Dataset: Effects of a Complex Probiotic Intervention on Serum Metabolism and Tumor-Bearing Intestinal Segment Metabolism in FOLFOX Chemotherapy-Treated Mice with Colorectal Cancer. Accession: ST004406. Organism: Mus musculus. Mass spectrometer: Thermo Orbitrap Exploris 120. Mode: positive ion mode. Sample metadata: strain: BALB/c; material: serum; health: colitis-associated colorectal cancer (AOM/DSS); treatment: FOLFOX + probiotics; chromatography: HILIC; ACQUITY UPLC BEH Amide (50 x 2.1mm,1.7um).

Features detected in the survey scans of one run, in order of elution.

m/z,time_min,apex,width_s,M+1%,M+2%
908.742,3.43,4.0e5,3,-,-
826.739,3.43,3.9e5,3,-,-
612.832,3.43,3.6e5,4,-,-
740.780,3.43,3.4e5,3,-,-
687.799,3.43,3.1e5,4,-,-
650.841,3.43,3.0e5,3,-,-
462.903,3.43,2.7e5,3,-,-
910.722,3.43,2.6e5,3,-,-
656.802,3.43,2.4e5,3,-,-
667.793,3.43,2.3e5,2,-,-
625.803,3.43,1.7e5,3,-,-
329.007,3.43,1.6e5,5,-,-
552.810,3.44,1.3e6,5,-,-
508.847,3.44,9.9e5,5,-,-
402.882,3.44,9.7e5,5,-,-
530.829,3.44,9.7e5,5,-,-
614.811,3.44,9.6e5,5,12,-
318.900,3.44,9.2e5,5,-,-
568.842,3.44,8.1e5,4,-,-
782.775,3.44,6.6e5,4,-,-
636.793,3.44,6.4e5,5,-,-
262.981,3.44,5.9e5,8,-,-
658.775,3.44,5.2e5,4,-,-
144.927,3.44,4.9e5,8,-,-
720.775,3.44,4.9e5,4,-,-
590.850,3.44,4.9e5,4,-,-
319.895,3.44,4.7e5,9,-,-
804.758,3.44,4.7e5,4,-,-
760.793,3.44,4.4e5,4,22,-
780.802,3.44,3.9e5,4,-,-
802.780,3.44,3.6e5,3,-,-
464.882,3.44,3.4e5,6,-,-
548.865,3.44,3.2e5,4,-,-
696.816,3.44,3.1e5,3,-,-
120.102,3.44,3.1e5,19,-,-
844.775,3.44,3.0e5,4,-,-
758.814,3.44,3.0e5,3,-,-
266.097,3.44,2.9e5,3,-,-
385.940,3.44,2.7e5,4,-,-
296.918,3.44,2.7e5,3,-,-
950.740,3.44,2.6e5,4,-,-
208.938,3.44,2.5e5,4,-,-
833.785,3.44,2.5e5,3,-,-
252.928,3.44,2.3e5,5,-,-
764.739,3.44,2.2e5,4,-,-
1096.722,3.44,2.2e5,3,-,-
855.767,3.44,2.1e5,3,-,-
568.868,3.44,2.1e5,3,-,-
791.794,3.44,2.0e5,3,-,-
645.812,3.44,1.9e5,2,-,-
729.794,3.44,1.9e5,3,-,-
742.758,3.44,1.8e5,3,-,-
491.905,3.44,1.6e5,3,-,-
630.869,3.44,1.5e5,3,-,-
886.764,3.44,1.5e5,3,-,-
1043.741,3.44,1.2e5,3,-,-
486.839,3.45,1.4e6,4,-,-
424.864,3.45,1.4e6,5,-,-
592.829,3.45,1.1e6,4,12,-
676.811,3.45,1.0e6,5,12,-
654.829,3.45,9.9e5,4,12,-
570.847,3.45,9.7e5,5,11,-
698.795,3.45,8.1e5,4,11,-
486.865,3.45,7.5e5,4,-,-
163.110,3.45,6.8e5,3,-,-
906.774,3.45,6.7e5,5,20,-
103.039,3.45,6.4e5,3,-,-
822.792,3.45,5.7e5,4,20,-
632.848,3.45,5.5e5,4,13,-
738.812,3.45,5.0e5,3,18,-
716.829,3.45,4.5e5,3,-,-
102.091,3.45,4.1e5,5,-,-
928.757,3.45,3.9e5,4,-,-
990.759,3.45,3.9e5,3,-,-
800.812,3.45,3.6e5,3,-,-
359.888,3.45,3.5e5,7,-,-
592.803,3.45,3.4e5,5,-,-
968.778,3.45,3.2e5,4,28,-
1052.760,3.45,3.0e5,3,-,-
1074.741,3.45,2.8e5,3,-,-
1012.741,3.45,2.8e5,3,-,-
864.786,3.45,2.5e5,3,-,-
1136.742,3.45,2.4e5,3,-,-
85.028,3.45,2.4e5,2,-,-
948.767,3.45,2.3e5,3,-,-
917.767,3.45,2.3e5,3,-,-
1158.723,3.45,1.9e5,3,-,-
1001.751,3.45,1.8e5,3,-,-
811.801,3.45,1.8e5,3,-,-
769.811,3.45,1.8e5,3,-,-
302.974,3.45,1.8e5,6,-,-
465.852,3.45,1.7e5,6,-,-
895.785,3.45,1.7e5,3,-,-
526.884,3.45,1.6e5,4,-,-
736.833,3.45,1.6e5,3,-,-
853.794,3.45,1.6e5,3,-,-
253.924,3.45,1.4e5,11,-,-
926.781,3.45,1.4e5,3,-,-
1116.732,3.45,1.3e5,3,-,-
401.898,3.45,1.3e5,8,-,-
727.821,3.45,1.3e5,3,-,-
1032.745,3.45,1.2e5,3,-,-
1050.781,3.45,1.1e5,3,-,-
217.105,3.45,1.1e5,12,-,-
966.798,3.45,1.0e5,3,-,-
531.387,3.45,7.1e4,3,-,-
118.061,3.46,4.6e5,5,-,-
358.893,3.46,2.8e5,5,-,-
425.859,3.46,2.6e5,7,-,-
290.884,3.46,1.9e5,10,-,-
250.892,3.46,1.6e5,11,-,-
531.824,3.46,1.4e5,6,-,-
885.790,3.46,1.1e5,4,-,-
368.946,3.46,7.8e4,5,-,-
203.139,3.48,1.5e6,3,-,-
126.103,3.48,4.2e5,10,-,-
396.848,3.48,8.9e4,6,-,-
507.863,3.48,8.7e4,6,-,-
125.082,3.49,3.7e5,15,-,-
356.856,3.49,1.4e5,7,-,-
164.029,3.49,1.3e5,10,-,-
198.124,3.49,1.2e5,16,-,-
99.055,3.50,2.2e6,6,-,-
233.113,3.50,4.0e5,3,-,-
255.098,3.50,3.3e5,11,-,-
85.132,3.50,3.3e5,14,-,-
180.978,3.50,2.2e5,13,-,-
123.055,3.50,2.0e5,11,-,-
76.076,3.50,1.8e5,15,-,-
204.123,3.50,1.8e5,18,-,-
132.083,3.50,1.5e5,7,-,-
170.033,3.50,1.3e5,6,-,-
132.072,3.50,1.2e5,8,-,-
288.203,3.50,1.1e5,4,-,-
344.207,3.51,2.4e6,4,19,-
104.107,3.51,1.2e6,20,-,-
328.176,3.51,6.4e5,3,15,-
130.097,3.51,5.3e5,16,-,-
173.128,3.51,2.8e5,4,-,-
388.233,3.51,2.8e5,3,-,-
204.134,3.51,2.4e5,13,-,-
75.055,3.51,1.3e5,11,-,-
132.070,3.51,1.2e5,6,-,-
153.063,3.51,1.0e5,9,-,-
158.165,3.51,8.6e4,37,-,-
78.956,3.51,7.3e4,13,-,-
184.920,3.51,6.9e4,10,-,-
175.108,3.52,5.5e5,8,-,-
197.090,3.52,2.4e5,7,-,-
70.065,3.52,2.4e5,9,-,-
259.093,3.52,1.5e5,8,-,-
231.134,3.52,1.3e5,5,-,-
207.088,3.52,8.6e4,8,-,-
127.098,3.52,7.9e4,11,-,-
83.060,3.54,1.1e6,16,-,-
342.191,3.54,8.1e5,6,18,-
365.106,3.54,5.1e5,3,-,-
340.176,3.54,3.8e5,3,-,-
111.055,3.54,3.8e5,16,-,-
261.145,3.54,2.8e5,8,-,-
199.119,3.54,2.6e5,5,-,-
168.077,3.54,1.9e5,15,-,-
85.076,3.54,1.8e5,17,-,-
141.077,3.54,1.6e5,16,-,-
188.128,3.54,1.2e5,15,-,-
124.087,3.54,1.0e5,14,-,-
134.081,3.54,8.7e4,8,-,-
290.269,3.54,8.7e4,17,-,-
71.060,3.54,8.3e4,7,-,-
143.082,3.54,7.5e4,14,-,-
275.277,3.54,7.4e4,16,-,-
142.086,3.54,7.1e4,13,-,-
386.218,3.55,6.8e5,3,-,-
143.118,3.55,3.1e5,7,-,-
380.155,3.55,2.7e5,4,-,-
145.108,3.55,1.6e5,12,-,-
132.066,3.55,1.1e5,14,-,-
128.082,3.55,1.1e5,14,-,-
173.103,3.55,9.8e4,14,-,-
168.113,3.55,8.1e4,7,-,-
367.144,3.56,2.0e6,3,17,-
190.144,3.56,7.3e5,5,9,-
362.218,3.56,6.9e5,3,-,-
246.079,3.56,4.2e5,3,-,-
228.069,3.56,2.4e5,3,-,-
81.045,3.56,1.6e5,18,-,-
143.093,3.56,1.4e5,12,-,-
91.058,3.56,6.7e4,5,-,-
250.178,3.58,1.9e5,16,-,-
281.150,3.58,1.8e5,3,-,-
158.012,3.58,1.6e5,102,-,-
197.103,3.58,1.3e5,4,-,-
197.140,3.58,1.2e5,15,-,-
114.077,3.58,1.1e5,13,-,-
384.150,3.58,9.6e4,3,-,-
316.188,3.58,7.6e4,6,-,-
117.066,3.59,1.6e6,6,6,-
122.076,3.59,6.3e5,5,-,-
256.094,3.59,5.1e5,8,12,-
330.156,3.59,2.6e5,3,-,-
